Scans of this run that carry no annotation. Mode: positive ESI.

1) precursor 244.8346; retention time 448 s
strong (>30%): 199.149 225.097 197.121 185.100 227.083 215.129
medium (5-30%): 183.092 201.115 187.037 226.057 157.081 143.091 145.084 198.076 217.078 117.080 131.130 147.098 159.074 189.096 173.107 133.099 129.107 203.086 169.114 155.066 209.093 171.121

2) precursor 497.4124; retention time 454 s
strong (>30%): 479.220 480.211 481.242
medium (5-30%): 478.248 461.248 397.241 437.271 301.172 385.116 435.233 462.271 455.271 460.251 367.151 455.063 477.180 433.271 451.299 355.124 445.174 300.085 357.380 469.207 489.160 452.183 467.993 361.180 463.154

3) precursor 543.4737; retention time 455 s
strong (>30%): 525.214 507.263 489.273 227.144
medium (5-30%): 508.252 245.147 526.231 199.192 490.284 471.311 263.177 524.708 243.165 524.277 367.145 523.198 525.722 246.148
weak (<5%): 472.329 185.157 228.135 261.164 505.259 385.209 403.030 461.337 200.163 523.924

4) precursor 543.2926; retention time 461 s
strong (>30%): 525.212 507.242 245.142 489.260
medium (5-30%): 227.157 508.217 395.153 263.122 471.238 524.263 199.135 490.264 526.214 524.659 413.198 506.043 461.251 523.243 281.120 527.206 497.036 243.092 506.278 367.207 453.306 359.233 261.151 277.249

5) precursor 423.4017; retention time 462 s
strong (>30%): 405.261 353.212
medium (5-30%): 406.282 404.206 387.246 318.034 293.120 309.174 335.116 377.207 336.173 325.062 341.197 407.086 337.108 327.149 308.161 263.156 349.195 333.185 295.146 321.205 289.107 225.160 354.139 243.061 279.197 365.199

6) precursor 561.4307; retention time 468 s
strong (>30%): 543.204 245.119 263.146 525.135 199.142
medium (5-30%): 507.237 281.115 227.130 246.126 544.260 299.143 542.324 542.648 200.119 525.351 525.838 526.078 217.157 524.448 543.953 527.219 228.113
weak (<5%): 171.141 208.993 247.151 264.108 471.171 508.216

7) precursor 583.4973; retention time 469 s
strong (>30%): 321.137
medium (5-30%): 322.121 303.146 542.945 319.105 508.242 546.210 570.400 529.188 464.929 304.959 485.241 566.043
weak (<5%): 236.772 523.053 518.241 519.772 287.179 519.063 539.053 320.084 565.119 540.240 504.181 570.178 438.084 335.053 565.803

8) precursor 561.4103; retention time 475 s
strong (>30%): 543.142 245.133 542.192 263.126 525.221 281.147
medium (5-30%): 227.127 544.183 524.292 199.134 246.145 526.202 541.256 542.621 507.300 185.138 282.228 523.014 261.093 508.256 489.336 515.171 299.169 200.115 524.796 217.088 279.117 523.258

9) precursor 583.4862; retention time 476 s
strong (>30%): 319.156 321.160 320.137
medium (5-30%): 303.113 564.251 566.283 565.218 563.214 301.125 322.105 546.144 564.958 547.293 567.252 498.271 323.203 285.118 322.283 304.015 317.127 346.029
weak (<5%): 287.200 305.156 536.898 421.999 550.173 421.289 403.227

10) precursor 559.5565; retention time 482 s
strong (>30%): 541.029 261.122 245.111 243.143 523.249 541.213 279.143 297.121 524.217 199.143 505.336 542.168 540.637
medium (5-30%): 522.858 227.132 262.146 197.101 183.055 225.097 540.195 244.130 504.735 233.059 203.085 215.100 541.714 526.122 543.051

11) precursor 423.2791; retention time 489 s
strong (>30%): 405.210 351.158 403.211 295.065 369.074 353.218
medium (5-30%): 309.093 404.195 241.190 406.292 293.121 195.083 335.127 307.218 387.190 406.057 281.103 420.428 321.197 323.109 360.992 351.991 290.115 407.088 308.244 393.196 268.174 382.303

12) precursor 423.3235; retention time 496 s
strong (>30%): 405.209 387.250 403.227 309.097
medium (5-30%): 404.197 335.149 283.175 353.161 406.229 395.177 393.203 351.202 310.148 363.061 325.163 239.090 333.204 245.178 317.123 336.150 291.112 315.136 316.157 223.062 295.144 344.207 377.164 249.200

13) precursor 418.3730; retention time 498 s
strong (>30%): 401.179
medium (5-30%): 305.162 356.254 307.149 402.193 357.207 287.164 400.254 399.210 306.122 383.220
weak (<5%): 303.119 288.225 329.103 315.095 358.297 328.134 259.051

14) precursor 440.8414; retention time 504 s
strong (>30%): 423.266 421.212 405.218 285.152 422.220
medium (5-30%): 424.285 387.277 403.252 369.230 335.174 406.291 283.095 286.206 317.155 395.288 265.173 291.157 259.109 341.230 287.194 289.213 165.082 353.191 227.165 377.260 395.061 189.038 293.283

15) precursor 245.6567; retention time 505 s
strong (>30%): 199.111 227.131 185.131
medium (5-30%): 217.123 209.112 145.091 173.129 171.087 157.066 131.157 201.086 187.097 159.120 203.124 189.044 133.068 117.061 165.081 175.038 143.087
weak (<5%): 183.055 200.086 226.094 170.020 169.048 105.051 187.960 229.227

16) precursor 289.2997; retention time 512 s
strong (>30%): 207.024 101.140 163.064
medium (5-30%): 144.995 245.178 271.150
weak (<5%): 102.110 208.028 215.195 269.153 135.113 270.104 227.140 146.114 199.090 251.197 119.023 149.022

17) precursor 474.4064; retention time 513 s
strong (>30%): 456.263
medium (5-30%): 457.296 294.273 276.290 455.197 295.261 438.255 277.203 259.166
weak (<5%): 331.069 458.316 439.232 328.269 421.196 293.945 278.307 437.462 276.836 187.221 303.108 289.180 341.188 420.249 260.240 307.148 219.198 459.207

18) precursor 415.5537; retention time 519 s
strong (>30%): 119.095
medium (5-30%): 295.046 305.165 397.169 133.064 277.044 259.062 120.140 247.071 399.239 127.044 279.034
weak (<5%): 151.119 117.074 360.129 303.165 296.120 398.176 392.362 270.051 295.676 195.053 277.220 352.171 379.248 392.993 279.216 373.388

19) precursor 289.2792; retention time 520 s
strong (>30%): 269.179 106.085 270.228 207.058 162.968
medium (5-30%): 213.117 187.118 161.134 126.086 189.123 244.118 241.056 191.116 204.224 227.176 245.177 243.018 149.170 215.116 231.059 242.148 233.022 259.156 152.053 176.996 237.148 254.272 263.835

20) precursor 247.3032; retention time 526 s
strong (>30%): 201.158 229.131
medium (5-30%): 187.188 211.136 165.102 161.181 145.166
weak (<5%): 119.134 131.096 151.046 173.059 185.133 175.072 191.115 147.092 169.090 205.152

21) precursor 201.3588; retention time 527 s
strong (>30%): 159.120 145.055 173.083 133.082 117.095 131.121
medium (5-30%): 119.084 158.084 177.825 100.049
weak (<5%): 156.991

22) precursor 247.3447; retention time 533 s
strong (>30%): 201.141 229.132
medium (5-30%): 187.168 211.135 199.124 185.117 165.082 227.087 159.091 161.150 173.092
weak (<5%): 121.109 145.092 147.127 131.146 217.138 157.100 151.089 171.124 169.105 105.135 133.106 219.153 149.158 179.085 203.072 209.068

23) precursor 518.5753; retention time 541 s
strong (>30%): 500.293 184.072
medium (5-30%): 501.292
weak (<5%): 185.050 502.324

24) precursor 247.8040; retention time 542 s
strong (>30%): 201.138 229.116
medium (5-30%): 187.157 211.117 202.169 133.117 145.121 230.151 119.116
weak (<5%): 147.071 121.125 183.118 159.058 173.159 131.105 165.063 191.073 185.094 151.056 161.159 171.071 179.089 219.112 149.089 169.132 105.097 205.052

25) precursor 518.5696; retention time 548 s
strong (>30%): 500.290 184.049
medium (5-30%): 501.300
weak (<5%): 185.073 407.141 499.314 502.247 503.253 483.202

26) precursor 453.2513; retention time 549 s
strong (>30%): 311.263 175.127
medium (5-30%): 312.221 434.219
weak (<5%): 176.120 313.220

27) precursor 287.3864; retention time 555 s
strong (>30%): 269.146 249.147 241.269 171.116
medium (5-30%): 231.176 251.022 268.157 242.116 240.116 270.119 146.053 197.177 163.022 214.116 202.991 255.084 227.053 259.185 239.147 174.894 225.029 260.178 183.178 246.053 213.178 282.971 233.897 147.020

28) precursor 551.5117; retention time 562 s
strong (>30%): 287.116
medium (5-30%): 288.123 533.265 532.228
weak (<5%): 503.979 420.230 505.162 439.045 532.899 523.208 534.225 535.173 515.122 522.145

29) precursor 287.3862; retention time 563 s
strong (>30%): 269.124 268.267 227.120
medium (5-30%): 267.265 191.128 213.207 202.159 149.132 187.170 270.112 251.198 169.083 189.101 223.084 193.185 231.262 239.147 234.959 228.117 182.991 144.116 181.116 258.116 213.014 151.105
weak (<5%): 248.803 242.075 229.143

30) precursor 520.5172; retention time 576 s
strong (>30%): 184.060 502.351 503.304
medium (5-30%): 407.137 185.040
weak (<5%): 504.178 304.116

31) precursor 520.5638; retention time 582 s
strong (>30%): 502.287
medium (5-30%): 503.271 184.090 407.089
weak (<5%): 504.242 408.072

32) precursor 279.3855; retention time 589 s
strong (>30%): 208.097
medium (5-30%): 173.112 191.118 149.096 135.110 209.084 159.072 145.098 167.040 177.057 181.060 163.088 207.040 169.049 131.096 107.115 105.062
weak (<5%): 137.058 109.133 205.173 155.063 165.135 219.160 217.991 209.169 264.168 118.984 147.025

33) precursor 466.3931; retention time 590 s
strong (>30%): 325.258
medium (5-30%): 326.251 448.198 449.302 447.238
weak (<5%): 257.054 451.337 395.209 447.660 327.079 404.463 389.195 335.241 332.086 251.241 448.865 450.334 367.272 319.712

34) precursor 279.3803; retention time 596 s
strong (>30%): 208.074 207.062 177.081
medium (5-30%): 191.102 149.093 135.120 173.080 121.102 209.072 181.116 131.103 137.111 163.047 165.039 167.031 159.062 169.077 105.108 139.177 259.227 161.077 138.049 150.999 201.128 153.041
weak (<5%): 119.002 125.061 168.123

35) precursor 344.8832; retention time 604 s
strong (>30%): 163.090 120.131
medium (5-30%): 240.224 102.135 310.194 301.198 328.193 314.215 325.139 298.153 245.018 335.700 215.874 327.232 105.056 188.142 118.135 186.208 199.085 255.315
weak (<5%): 308.083 282.201 326.206 271.158 214.209 164.070 202.115 284.151

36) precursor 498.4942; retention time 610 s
strong (>30%): 480.336 481.348
medium (5-30%): 479.333 236.104
weak (<5%): 482.337

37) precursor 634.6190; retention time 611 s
strong (>30%): 617.265 505.119 277.169
medium (5-30%): 323.095 235.097 618.278 485.201 587.128 321.133 191.042 505.317 403.211 322.191 373.083 278.224 233.264 441.242 296.940 515.144 563.162 504.378 348.056 616.055 350.678 303.203 279.103 285.228 265.119

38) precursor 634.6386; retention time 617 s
strong (>30%): 617.378 310.183 616.200 235.032 355.168 615.178 277.143 357.155
medium (5-30%): 505.056 616.894 598.161 618.172 354.271 505.201 588.827 586.986 279.082 335.203 465.239 373.161 535.124 600.191 590.433 592.432 311.159 590.018 453.308 221.011

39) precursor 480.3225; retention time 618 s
strong (>30%): 339.283 461.250 462.260
medium (5-30%): 340.261 463.267 422.867 325.273
weak (<5%): 437.294 478.350 460.220 341.678 313.182 330.876 464.272 434.089 334.167 443.069 326.191 420.988 283.047

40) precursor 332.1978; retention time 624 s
strong (>30%): 313.164 240.250 243.101
medium (5-30%): 314.157 177.172 161.117 241.282 244.104 215.201 107.137 261.068 253.176
weak (<5%): 285.221 312.384 165.119 315.223 178.155 183.087 217.134 271.171 229.152 267.142 189.035 163.214 289.106 272.097

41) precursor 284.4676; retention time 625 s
strong (>30%): 215.132 163.132 264.302 265.986 201.141 239.230 265.238 226.209 197.147 262.050 266.928 155.032 267.139
medium (5-30%): 229.210 222.990 159.209 181.114 226.866 244.053 248.116 149.115 156.178 213.084 242.085 189.022 145.021 269.052 179.209

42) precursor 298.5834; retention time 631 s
strong (>30%): 279.190 268.303 273.834
medium (5-30%): 243.241 282.147 119.084 139.116 270.308 239.146 270.115 248.005 281.147 212.241 249.146 186.896 283.991 231.114 112.969 271.177 223.052
weak (<5%): 251.208 130.020 240.893

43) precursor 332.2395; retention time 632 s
strong (>30%): 240.284
medium (5-30%): 313.197 271.168 241.234 315.156 253.118 243.045 177.181
weak (<5%): 161.128 215.113 272.144 285.239 314.280 330.391

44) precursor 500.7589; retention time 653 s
strong (>30%): 485.273 482.381
medium (5-30%): 359.228 483.342 481.351 291.206 236.070 483.513 484.374
weak (<5%): 335.161 457.347 247.206 177.044 455.151 329.032 421.242

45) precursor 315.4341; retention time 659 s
strong (>30%): 245.141 125.130 191.035 217.017
medium (5-30%): 231.061 255.249 227.091 157.032 199.098 217.163 200.168 232.178 185.045 296.242 286.153 209.053 193.150 288.710 297.060 188.906 147.178 246.193 203.007 286.959 297.279 134.991 187.146 161.990

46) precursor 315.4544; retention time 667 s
strong (>30%): 125.129 245.101 296.269 297.092
medium (5-30%): 217.153 297.290 269.315 191.040 262.209 258.237 278.147 229.119 159.031 279.121 202.922 106.038 131.126 213.022 312.866 222.928 189.078 268.803 291.772 163.070 145.084 255.266 257.210 231.098

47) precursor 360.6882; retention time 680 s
strong (>30%): 268.298
medium (5-30%): 269.278 341.380
weak (<5%): 342.246

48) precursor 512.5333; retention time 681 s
strong (>30%): 495.313
medium (5-30%): 496.327 327.149 406.247 494.397 497.313 493.372
weak (<5%): 476.225 414.734 378.287 301.143 449.259 503.791 309.139 384.119 407.213 494.101 389.309 465.906 319.160 302.296 257.043 263.205 397.320

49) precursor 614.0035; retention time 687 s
strong (>30%): 500.390 597.315 415.221
medium (5-30%): 501.378 482.409 598.273 502.341 265.068
weak (<5%): 177.111 315.164 509.388 309.137 553.316 327.180 221.087 483.389 484.368 371.153 358.942 598.460 283.053

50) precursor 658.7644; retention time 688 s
strong (>30%): 459.222 641.328
medium (5-30%): 642.326 460.175 640.407 283.064 371.221
weak (<5%): 309.121 265.057 220.977 553.261 353.091 415.198 441.238

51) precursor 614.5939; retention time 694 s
strong (>30%): 415.233 597.357
medium (5-30%): 416.207 598.347 553.209
weak (<5%): 177.081 500.393 271.195 501.274 371.199 309.120 585.320 315.196 327.194 596.429 283.215 221.092 599.270

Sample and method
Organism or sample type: Fungi
Acquired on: amaZon X
Preparation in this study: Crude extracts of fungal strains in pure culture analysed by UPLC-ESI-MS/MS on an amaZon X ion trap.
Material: crude extract of pure fungal culture
Method: UPLC-ESI-MS/MS, amaZon X
Setting: root endosphere isolate
Project: Metabolomics-based chemotaxonomy of root endophytic fungi - UPLC-ESI-MS/MS dataset
